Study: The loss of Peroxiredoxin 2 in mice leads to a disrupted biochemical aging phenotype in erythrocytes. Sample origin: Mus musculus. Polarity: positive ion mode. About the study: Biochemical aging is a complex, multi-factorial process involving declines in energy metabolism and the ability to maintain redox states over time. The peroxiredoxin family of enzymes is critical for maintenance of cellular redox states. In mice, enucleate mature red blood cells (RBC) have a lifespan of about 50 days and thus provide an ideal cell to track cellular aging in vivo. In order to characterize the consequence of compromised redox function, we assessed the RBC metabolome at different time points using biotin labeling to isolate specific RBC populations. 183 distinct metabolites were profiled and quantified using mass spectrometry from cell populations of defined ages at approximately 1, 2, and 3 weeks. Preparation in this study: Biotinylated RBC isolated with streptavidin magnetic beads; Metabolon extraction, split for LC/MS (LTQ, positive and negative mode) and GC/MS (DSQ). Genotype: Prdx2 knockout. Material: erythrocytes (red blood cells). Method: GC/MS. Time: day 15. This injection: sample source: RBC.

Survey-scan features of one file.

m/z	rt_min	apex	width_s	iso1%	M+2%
190.2	4.75	3.5e5	1	-	-
116.1	4.75	7.0e6	1	9	4
147.1	4.75	1.8e6	1	15	-
170.2	4.78	4.2e5	1	13	-
75.0	4.85	1.2e6	1	-	-
55.1	4.85	7.5e5	1	-	-
82.1	4.85	7.3e5	1	-	-
81.1	4.85	7.1e5	1	-	-
67.1	4.85	7.0e5	1	8	28
83.1	4.85	3.4e5	1	-	-
59.1	4.85	3.2e5	1	-	-
143.1	4.88	1.9e6	1	14	8
188.2	4.88	3.8e5	1	21	15
56.1	4.88	2.9e5	1	-	-
72.2	4.89	3.8e5	2	-	-
70.1	4.89	3.4e5	1	-	-
59.1	4.89	2.7e5	1	-	-
102.1	4.92	3.0e6	1	15	5
147.1	4.92	1.6e6	1	15	11
72.3	4.92	6.4e5	1	-	-
73.1	4.92	3.6e6	1	10	-
130.1	5.01	7.2e5	1	-	-
188.2	5.01	4.6e5	2	19	-
72.1	5.01	3.8e5	3	-	-
174.2	5.01	3.5e5	1	21	8
158.2	5.08	6.0e5	1	14	4
147.1	5.10	9.2e5	2	20	13
72.2	5.10	3.4e5	2	-	-
69.0	5.10	3.1e5	1	-	-
231.2	5.10	2.7e5	1	25	-
146.6	5.12	3.8e5	2	-	-
191.2	5.13	4.4e5	1	-	-
147.1	5.31	1.1e6	2	-	-
91.1	5.32	3.4e6	1	-	-
92.1	5.32	2.0e6	1	10	-
148.1	5.32	1.4e6	1	15	4
77.0	5.32	4.6e5	2	-	-
65.1	5.32	4.0e5	1	-	-
105.1	5.32	3.2e5	1	-	-
188.0	5.32	3.1e5	1	19	19
